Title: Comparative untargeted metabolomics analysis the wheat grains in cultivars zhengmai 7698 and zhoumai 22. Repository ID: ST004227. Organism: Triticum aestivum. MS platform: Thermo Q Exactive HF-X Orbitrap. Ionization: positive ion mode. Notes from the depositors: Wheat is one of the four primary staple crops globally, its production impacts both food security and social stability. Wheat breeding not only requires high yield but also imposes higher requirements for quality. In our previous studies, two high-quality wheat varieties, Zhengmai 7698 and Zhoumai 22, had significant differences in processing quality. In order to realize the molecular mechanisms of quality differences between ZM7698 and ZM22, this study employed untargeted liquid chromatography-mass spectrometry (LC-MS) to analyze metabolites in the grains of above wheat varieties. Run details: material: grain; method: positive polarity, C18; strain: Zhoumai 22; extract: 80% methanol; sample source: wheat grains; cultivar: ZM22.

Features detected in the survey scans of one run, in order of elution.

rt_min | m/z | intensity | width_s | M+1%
6.69 | 357.201 | 9.2e6 | 5 | 18
6.69 | 295.227 | 7.2e6 | 5 | 20
6.70 | 290.269 | 2.5e7 | 4 | 18
6.70 | 291.195 | 1.7e7 | 5 | 19
6.70 | 133.035 | 1.5e7 | 62 | -
6.70 | 460.378 | 1.4e7 | 4 | 33
6.70 | 393.224 | 1.2e7 | 4 | 23
6.70 | 353.170 | 1.0e7 | 4 | 21
6.70 | 423.319 | 4.4e6 | 4 | -
6.71 | 442.368 | 7.8e6 | 5 | 37
6.71 | 383.327 | 5.0e6 | 4 | -
6.73 | 644.451 | 1.1e7 | 3 | 41
6.73 | 401.337 | 5.0e6 | 6 | 30
6.73 | 514.316 | 4.9e6 | 8 | -
6.73 | 376.246 | 4.1e6 | 5 | -
6.74 | 135.080 | 2.4e7 | 5 | 9
6.74 | 281.138 | 2.3e7 | 6 | 16
6.74 | 505.181 | 2.2e7 | 4 | 26
6.74 | 434.185 | 2.2e7 | 3 | 48
6.74 | 823.329 | 1.6e7 | 3 | 60
6.74 | 460.269 | 1.4e7 | 7 | 34
6.74 | 867.371 | 1.3e7 | 5 | 54
6.74 | 846.442 | 1.1e7 | 4 | 63
6.74 | 227.083 | 1.0e7 | 5 | 24
6.74 | 245.081 | 8.4e6 | 5 | -
6.74 | 483.186 | 7.9e6 | 5 | 43
6.74 | 267.157 | 7.7e6 | 5 | 23
6.74 | 287.091 | 6.9e6 | 4 | -
6.74 | 531.273 | 5.8e6 | 3 | -
6.74 | 133.065 | 5.2e6 | 5 | -
6.74 | 107.086 | 5.1e6 | 6 | -
6.74 | 367.332 | 5.0e6 | 5 | -
6.74 | 422.169 | 5.0e6 | 4 | -
6.74 | 227.070 | 4.8e6 | 4 | -
6.74 | 115.054 | 4.8e6 | 8 | -
6.74 | 259.109 | 4.7e6 | 5 | -
6.74 | 221.617 | 4.6e6 | 6 | -
6.74 | 397.200 | 4.6e6 | 5 | -
6.74 | 295.118 | 4.5e6 | 5 | -
6.74 | 599.340 | 4.5e6 | 5 | -
6.75 | 243.096 | 2.0e7 | 5 | 36
6.75 | 252.101 | 1.2e7 | 5 | 27
6.75 | 521.146 | 1.1e7 | 5 | 23
6.75 | 355.245 | 6.2e6 | 5 | -
6.75 | 236.088 | 5.4e6 | 5 | 31
6.75 | 438.167 | 4.7e6 | 7 | -
6.76 | 249.110 | 1.7e7 | 5 | -
6.76 | 385.342 | 8.4e6 | 6 | 25
6.76 | 369.263 | 5.0e6 | 5 | 30
6.76 | 117.070 | 4.1e6 | 6 | -
6.78 | 287.162 | 2.7e7 | 5 | 21
6.78 | 265.178 | 1.4e7 | 16 | 21
6.78 | 253.141 | 5.7e6 | 5 | -
6.78 | 249.146 | 3.8e6 | 5 | -
6.79 | 414.236 | 2.0e7 | 4 | 26
6.79 | 170.096 | 6.4e6 | 4 | -
6.79 | 259.130 | 5.9e6 | 4 | -
6.79 | 285.144 | 5.5e6 | 6 | -
6.79 | 392.254 | 5.3e6 | 5 | 28
6.79 | 425.250 | 4.7e6 | 6 | -
6.80 | 428.389 | 9.2e6 | 4 | -
6.80 | 428.353 | 4.7e6 | 5 | 33
6.81 | 397.305 | 1.6e7 | 6 | 22
6.81 | 133.035 | 1.5e7 | 8 | -
6.81 | 375.322 | 7.6e6 | 5 | 23
6.81 | 338.267 | 5.0e6 | 6 | -
6.82 | 319.188 | 1.9e7 | 4 | 20
6.82 | 416.389 | 8.2e6 | 4 | 30
6.82 | 221.151 | 6.1e6 | 5 | -
6.82 | 294.204 | 5.7e6 | 4 | 28
6.82 | 817.497 | 4.9e6 | 4 | 55
6.82 | 419.289 | 4.4e6 | 8 | -
6.82 | 273.146 | 3.8e6 | 4 | -
6.83 | 363.300 | 2.5e7 | 4 | 25
6.83 | 424.357 | 1.2e7 | 5 | 33
6.83 | 315.157 | 8.6e6 | 4 | 19
6.83 | 289.141 | 5.7e6 | 5 | -
6.83 | 395.289 | 4.5e6 | 6 | 24
6.83 | 391.209 | 4.1e6 | 4 | -
6.84 | 275.162 | 4.3e6 | 6 | -
6.85 | 273.110 | 1.3e7 | 5 | 17
6.86 | 167.070 | 2.7e7 | 4 | 10
6.86 | 239.664 | 2.1e7 | 5 | -
6.86 | 434.259 | 9.9e6 | 4 | 33
6.86 | 181.122 | 8.2e6 | 4 | -
6.86 | 463.298 | 7.9e6 | 4 | -
6.86 | 309.122 | 7.7e6 | 5 | -
6.86 | 449.283 | 7.4e6 | 5 | -
6.86 | 311.080 | 5.3e6 | 4 | -
6.86 | 448.275 | 5.1e6 | 4 | -
6.86 | 121.029 | 5.1e6 | 5 | -
6.86 | 477.312 | 3.8e6 | 5 | -
6.87 | 409.125 | 2.9e7 | 4 | 25
6.87 | 373.211 | 1.2e7 | 5 | 18
6.87 | 149.060 | 8.4e6 | 4 | -
6.87 | 367.246 | 7.0e6 | 9 | -
6.87 | 304.299 | 5.5e6 | 4 | -
6.87 | 203.104 | 5.2e6 | 4 | -
6.87 | 331.105 | 3.9e6 | 5 | -
6.87 | 327.122 | 3.8e6 | 5 | -
6.88 | 310.235 | 6.6e6 | 5 | -
6.88 | 479.291 | 4.0e6 | 3 | -
6.89 | 251.162 | 6.4e6 | 14 | -
6.90 | 336.251 | 1.9e7 | 24 | 25
6.91 | 310.272 | 2.1e7 | 4 | 17
6.91 | 371.279 | 2.0e7 | 4 | 24
6.91 | 353.268 | 1.1e7 | 4 | 21
6.91 | 332.316 | 7.1e6 | 4 | 23
6.91 | 473.242 | 6.1e6 | 4 | 29
6.91 | 427.245 | 4.1e6 | 5 | -
6.92 | 353.200 | 1.9e7 | 4 | 22
6.92 | 261.221 | 8.0e6 | 5 | 21
6.92 | 347.183 | 5.3e6 | 5 | -
6.92 | 347.125 | 4.5e6 | 5 | -
6.93 | 297.242 | 1.9e7 | 4 | 19
6.93 | 315.253 | 9.7e6 | 4 | 19
6.93 | 278.209 | 7.0e6 | 8 | 17
6.93 | 385.225 | 4.5e6 | 4 | -
6.94 | 347.220 | 3.9e6 | 16 | -
6.95 | 206.152 | 8.4e6 | 5 | -
6.95 | 184.170 | 8.3e6 | 5 | 13
6.97 | 288.148 | 6.8e6 | 4 | -
6.97 | 390.261 | 4.6e6 | 5 | -
6.97 | 256.263 | 4.1e6 | 5 | -
6.99 | 401.278 | 7.4e6 | 5 | 25
6.99 | 411.362 | 4.8e6 | 46 | -
6.99 | 361.285 | 4.8e6 | 5 | 24
6.99 | 441.273 | 4.6e6 | 4 | -
7.00 | 365.266 | 1.2e7 | 6 | 25
7.00 | 495.344 | 1.0e7 | 4 | 35
7.00 | 433.344 | 9.2e6 | 34 | -
7.00 | 319.178 | 5.0e6 | 4 | -
7.00 | 525.303 | 4.1e6 | 9 | 30
7.01 | 297.196 | 1.0e7 | 4 | 23
7.01 | 174.128 | 3.7e6 | 7 | -
7.02 | 299.162 | 7.2e6 | 4 | 17
7.02 | 297.186 | 6.4e6 | 43 | -
7.02 | 360.251 | 6.1e6 | 5 | -
7.02 | 351.120 | 4.5e6 | 4 | -
7.03 | 381.261 | 2.6e7 | 5 | 22
7.03 | 430.405 | 1.6e7 | 4 | 30
7.03 | 442.368 | 8.9e6 | 5 | 32
7.03 | 281.172 | 4.1e6 | 5 | -
7.04 | 243.136 | 1.8e7 | 4 | 15
7.05 | 277.216 | 1.1e7 | 8 | -
7.05 | 351.184 | 7.3e6 | 5 | 19
7.05 | 417.309 | 3.8e6 | 5 | 26
7.06 | 338.267 | 1.7e7 | 6 | 22
7.06 | 429.273 | 4.7e6 | 5 | 24
7.06 | 451.209 | 3.8e6 | 8 | 28
7.07 | 567.293 | 1.5e7 | 5 | 33
7.07 | 351.214 | 1.2e7 | 10 | 18
7.07 | 383.277 | 6.4e6 | 5 | 19
7.07 | 426.373 | 5.7e6 | 5 | 34
7.08 | 425.335 | 8.0e6 | 4 | 32
7.08 | 430.368 | 6.6e6 | 4 | 26
7.08 | 361.235 | 5.5e6 | 12 | 20
7.09 | 223.064 | 9.2e6 | 6 | -
7.10 | 409.340 | 5.1e6 | 5 | 31
7.10 | 387.358 | 3.8e6 | 4 | -
7.11 | 367.282 | 6.7e6 | 5 | 22
7.11 | 267.193 | 6.2e6 | 5 | 17
7.12 | 493.281 | 2.3e7 | 5 | 34
7.12 | 441.225 | 6.1e6 | 5 | 25
7.12 | 1007.537 | 4.6e6 | 3 | 61
7.13 | 537.245 | 1.5e7 | 5 | 31
7.13 | 531.237 | 9.2e6 | 5 | 29
7.13 | 363.251 | 7.3e6 | 12 | 19
7.13 | 374.233 | 6.0e6 | 4 | 19
7.13 | 241.178 | 5.4e6 | 4 | -
7.14 | 317.172 | 1.5e7 | 4 | 18
7.14 | 290.209 | 1.4e7 | 10 | 20
7.14 | 507.293 | 4.8e6 | 5 | 33
7.15 | 355.295 | 1.1e7 | 5 | 22
7.15 | 293.211 | 7.8e6 | 13 | 21
7.16 | 395.288 | 1.8e7 | 5 | 23
7.16 | 238.178 | 6.2e6 | 4 | 24
7.16 | 373.306 | 4.4e6 | 5 | 27
7.17 | 331.188 | 1.1e7 | 6 | 19
7.18 | 316.321 | 2.8e7 | 5 | 18
7.18 | 389.230 | 9.0e6 | 7 | 23
7.18 | 295.227 | 5.5e6 | 22 | 18
7.19 | 357.201 | 1.4e7 | 7 | 23
7.19 | 383.210 | 5.0e6 | 6 | 25
7.20 | 301.178 | 2.6e7 | 4 | 20
7.20 | 302.305 | 9.0e6 | 4 | 22
7.20 | 323.160 | 5.6e6 | 4 | 22
7.21 | 385.226 | 1.4e7 | 4 | 21
7.21 | 353.200 | 1.1e7 | 4 | 21
7.21 | 297.242 | 1.1e7 | 4 | 18
7.21 | 294.242 | 1.0e7 | 12 | -
7.21 | 555.314 | 1.0e7 | 5 | 28
7.21 | 269.172 | 5.5e6 | 4 | -
7.21 | 315.253 | 4.1e6 | 4 | -
7.22 | 299.162 | 1.8e7 | 4 | 19
7.22 | 277.180 | 1.1e7 | 4 | 19
7.22 | 351.253 | 6.0e6 | 5 | -
7.22 | 311.258 | 5.0e6 | 4 | -
7.22 | 227.116 | 4.3e6 | 138 | -
7.22 | 261.138 | 4.1e6 | 4 | -
7.23 | 311.201 | 6.0e6 | 43 | -
7.25 | 393.262 | 1.0e7 | 5 | 22
7.25 | 367.246 | 7.0e6 | 17 | 23
7.25 | 360.251 | 6.7e6 | 8 | 25
7.26 | 183.136 | 5.9e6 | 4 | -
7.26 | 241.178 | 5.8e6 | 5 | -
7.26 | 431.277 | 4.1e6 | 5 | 20
7.27 | 257.151 | 1.5e7 | 4 | 16
7.28 | 389.266 | 1.2e7 | 5 | 23
7.29 | 574.312 | 4.2e6 | 6 | 39
7.29 | 552.330 | 3.9e6 | 5 | -
7.30 | 444.384 | 9.8e6 | 4 | 32
7.30 | 558.317 | 7.4e6 | 7 | -
7.30 | 429.273 | 4.0e6 | 4 | -
7.30 | 403.294 | 3.9e6 | 5 | -
7.31 | 362.266 | 1.6e7 | 7 | 22
7.31 | 220.167 | 1.0e7 | 5 | 14
7.31 | 198.185 | 7.4e6 | 5 | 19
7.31 | 350.267 | 4.6e6 | 26 | 22
7.31 | 272.295 | 4.2e6 | 7 | -
7.31 | 313.177 | 4.1e6 | 15 | 22
7.32 | 271.167 | 2.2e7 | 4 | 17
7.32 | 303.099 | 6.6e6 | 4 | 18
7.32 | 431.325 | 4.9e6 | 5 | 23
7.32 | 288.194 | 3.8e6 | 6 | -
7.33 | 351.091 | 1.2e7 | 47 | -
7.33 | 298.274 | 6.0e6 | 9 | 21
7.36 | 208.167 | 2.1e7 | 4 | 13
7.36 | 278.248 | 1.6e7 | 9 | 19
7.36 | 246.147 | 1.2e7 | 5 | 12
7.36 | 295.188 | 6.6e6 | 4 | 17
7.36 | 529.279 | 5.8e6 | 5 | 33
7.36 | 395.277 | 5.4e6 | 5 | 29
7.36 | 332.220 | 5.2e6 | 7 | 23
7.36 | 413.287 | 5.1e6 | 4 | -
7.36 | 245.175 | 5.1e6 | 4 | -
7.36 | 265.178 | 4.0e6 | 5 | -
7.36 | 350.209 | 3.7e6 | 8 | -
7.38 | 301.214 | 4.7e6 | 8 | 21
7.39 | 365.278 | 1.4e7 | 4 | 19
7.39 | 239.162 | 8.0e6 | 5 | 11
7.39 | 343.295 | 6.0e6 | 5 | 22
7.39 | 240.232 | 5.3e6 | 5 | 23
7.41 | 431.288 | 1.3e7 | 5 | 26
7.42 | 291.193 | 1.3e7 | 6 | 17
7.43 | 332.316 | 1.1e7 | 4 | 22
7.43 | 339.251 | 8.8e6 | 8 | 20
7.44 | 479.298 | 1.2e7 | 5 | 28
7.44 | 272.295 | 1.2e7 | 4 | 18
7.44 | 310.235 | 6.0e6 | 4 | -
7.46 | 351.252 | 9.1e6 | 8 | 22
7.46 | 301.121 | 4.5e6 | 4 | -
7.47 | 317.115 | 7.8e6 | 9 | 18
7.47 | 291.229 | 4.9e6 | 5 | -
7.47 | 280.162 | 4.8e6 | 9 | -
7.47 | 301.161 | 4.4e6 | 9 | -
7.48 | 445.304 | 8.4e6 | 5 | 25
7.48 | 251.198 | 6.8e6 | 4 | 19
7.49 | 321.167 | 6.8e6 | 4 | -
7.49 | 437.339 | 6.2e6 | 21 | -
7.49 | 338.303 | 3.7e6 | 5 | -
7.50 | 463.207 | 2.3e7 | 5 | 25
7.50 | 409.256 | 2.2e7 | 4 | 24
7.50 | 282.279 | 1.5e7 | 13 | 19
7.50 | 857.515 | 1.2e7 | 88 | -
7.50 | 355.227 | 1.1e7 | 4 | 24
7.50 | 535.222 | 9.7e6 | 5 | 35
7.50 | 327.232 | 8.4e6 | 6 | 25
7.50 | 277.120 | 7.9e6 | 4 | 21
7.50 | 341.247 | 5.7e6 | 4 | -
7.50 | 262.178 | 5.4e6 | 5 | -
7.50 | 398.762 | 4.7e6 | 77 | -
7.50 | 485.189 | 4.5e6 | 6 | 24
7.50 | 423.214 | 4.4e6 | 5 | 27
7.50 | 436.269 | 4.3e6 | 7 | 22
7.50 | 499.267 | 4.0e6 | 4 | -
7.50 | 415.247 | 3.9e6 | 5 | -
7.50 | 447.273 | 3.7e6 | 4 | -
7.51 | 191.086 | 1.3e7 | 4 | 16
7.51 | 353.268 | 1.3e7 | 5 | 23
7.52 | 289.154 | 2.2e7 | 5 | 14
7.54 | 383.204 | 1.8e7 | 5 | 22
7.54 | 881.515 | 9.3e6 | 87 | -
7.54 | 248.162 | 7.4e6 | 5 | -
7.54 | 121.029 | 4.2e6 | 9 | -
7.55 | 181.050 | 2.7e7 | 9 | 11
7.55 | 279.159 | 2.4e7 | 9 | -
7.55 | 339.191 | 2.3e7 | 5 | 20
7.55 | 579.293 | 9.2e6 | 4 | -
7.55 | 263.237 | 7.8e6 | 6 | 21
7.55 | 336.230 | 6.7e6 | 8 | -
7.55 | 382.226 | 5.3e6 | 6 | -
7.55 | 347.190 | 4.2e6 | 4 | -
7.55 | 365.200 | 3.8e6 | 5 | -
7.58 | 534.317 | 1.5e7 | 5 | 27
7.58 | 368.425 | 4.1e6 | 5 | -
7.59 | 292.225 | 1.7e7 | 5 | 20
7.59 | 512.335 | 1.4e7 | 5 | 26
7.59 | 310.235 | 9.0e6 | 11 | -
7.59 | 272.295 | 4.4e6 | 5 | -
7.59 | 330.204 | 4.0e6 | 5 | -
7.60 | 319.225 | 1.8e7 | 5 | 22
7.60 | 419.240 | 5.3e6 | 5 | 22
7.61 | 349.235 | 5.5e6 | 11 | 20
7.61 | 153.005 | 3.8e6 | 132 | -
7.62 | 419.183 | 6.8e6 | 5 | 27
7.62 | 362.266 | 5.0e6 | 5 | 24
7.63 | 319.130 | 2.7e7 | 4 | 23
7.63 | 451.355 | 5.4e6 | 20 | 30
7.63 | 270.183 | 3.8e6 | 5 | -
7.64 | 133.035 | 1.7e7 | 141 | -
7.64 | 134.996 | 1.3e7 | 152 | -
7.64 | 297.149 | 6.5e6 | 4 | 17
7.64 | 337.177 | 6.1e6 | 4 | 22
7.65 | 167.023 | 9.5e6 | 154 | -
7.65 | 285.243 | 5.5e6 | 7 | 20
7.65 | 267.193 | 4.7e6 | 4 | -
7.66 | 220.131 | 1.1e7 | 4 | 12
7.67 | 339.251 | 1.9e7 | 5 | 20
7.67 | 367.246 | 7.7e6 | 5 | 22
7.68 | 281.295 | 4.5e6 | 5 | -
7.69 | 261.221 | 1.6e7 | 8 | 20
7.69 | 380.211 | 1.1e7 | 8 | 22
7.70 | 234.183 | 2.2e7 | 5 | 16
7.70 | 212.201 | 1.6e7 | 5 | 13
7.70 | 266.209 | 6.4e6 | 4 | 18
7.71 | 297.083 | 6.5e6 | 6 | -
7.71 | 309.204 | 6.2e6 | 5 | 20
7.71 | 352.225 | 4.4e6 | 8 | -
7.72 | 334.214 | 2.3e7 | 8 | -
7.72 | 431.288 | 7.2e6 | 4 | 24
7.72 | 223.064 | 6.5e6 | 5 | -
7.72 | 217.156 | 4.6e6 | 5 | -
7.72 | 313.078 | 4.4e6 | 6 | 22
7.73 | 318.218 | 5.0e6 | 5 | -
7.73 | 318.258 | 4.2e6 | 6 | -
7.75 | 298.274 | 4.4e6 | 5 | -
7.76 | 363.251 | 8.3e6 | 11 | -
7.76 | 345.240 | 6.8e6 | 4 | 20
7.76 | 347.256 | 4.1e6 | 6 | -
7.77 | 347.209 | 2.7e7 | 4 | 22
7.78 | 284.153 | 6.8e6 | 4 | -
7.78 | 281.267 | 6.3e6 | 6 | -
7.78 | 382.227 | 5.2e6 | 5 | 19
7.78 | 336.231 | 5.1e6 | 6 | -
7.78 | 324.251 | 3.8e6 | 3 | -
7.79 | 316.180 | 1.1e7 | 4 | 17
7.80 | 879.497 | 7.3e6 | 85 | -
7.80 | 858.518 | 5.6e6 | 91 | -
7.80 | 903.497 | 4.9e6 | 74 | 53
7.80 | 445.304 | 4.8e6 | 5 | -
7.81 | 206.115 | 1.0e7 | 4 | 13
7.81 | 365.200 | 7.4e6 | 11 | 26
7.81 | 340.194 | 4.7e6 | 13 | -
7.81 | 179.143 | 4.1e6 | 4 | -
7.81 | 281.191 | 4.0e6 | 70 | -
7.82 | 352.225 | 4.6e6 | 5 | -
7.83 | 330.337 | 2.8e7 | 5 | 21
7.83 | 351.251 | 1.3e7 | 4 | 19
7.83 | 882.518 | 4.7e6 | 74 | -
7.83 | 599.503 | 4.6e6 | 94 | -
7.84 | 315.193 | 2.2e7 | 5 | 21
7.84 | 447.323 | 7.4e6 | 18 | 33
7.84 | 453.334 | 4.3e6 | 19 | 33
7.84 | 764.520 | 4.0e6 | 77 | -
7.85 | 405.261 | 1.6e7 | 9 | 24
7.85 | 387.251 | 7.3e6 | 8 | 22
7.86 | 365.268 | 1.2e7 | 9 | 24
7.86 | 247.131 | 4.2e6 | 5 | -
7.88 | 322.272 | 2.2e7 | 6 | 19
7.88 | 301.084 | 1.5e7 | 5 | 18
7.88 | 353.268 | 4.0e6 | 16 | -
7.89 | 349.205 | 2.0e7 | 5 | 21
7.89 | 367.215 | 9.8e6 | 5 | 19
7.89 | 301.214 | 9.0e6 | 5 | 21
7.89 | 409.194 | 8.1e6 | 5 | 23
7.89 | 309.242 | 6.0e6 | 10 | 19
7.89 | 477.181 | 6.0e6 | 5 | 24
7.89 | 403.177 | 5.4e6 | 5 | 27
7.90 | 317.180 | 4.9e6 | 5 | -
7.90 | 335.189 | 4.6e6 | 5 | -
7.90 | 381.231 | 4.3e6 | 4 | -
7.91 | 284.295 | 1.2e7 | 5 | 19
7.91 | 455.241 | 9.8e6 | 5 | 29
7.91 | 103.007 | 7.4e6 | 138 | -
7.91 | 136.004 | 5.2e6 | 134 | -
7.92 | 339.191 | 2.6e7 | 12 | -
7.92 | 135.033 | 9.3e6 | 148 | -
7.92 | 286.310 | 9.0e6 | 4 | 23
7.92 | 121.017 | 5.0e6 | 116 | -
7.93 | 277.216 | 2.8e7 | 7 | 21
7.93 | 359.256 | 5.6e6 | 7 | 26
7.93 | 333.174 | 5.2e6 | 4 | -
7.95 | 369.162 | 2.0e7 | 5 | 16
7.95 | 599.263 | 9.9e6 | 4 | 28
7.95 | 405.123 | 7.6e6 | 5 | 12
7.96 | 379.114 | 2.2e7 | 5 | 15
7.96 | 330.300 | 9.0e6 | 4 | 19
7.96 | 441.084 | 5.4e6 | 6 | -
7.96 | 509.072 | 4.5e6 | 5 | -
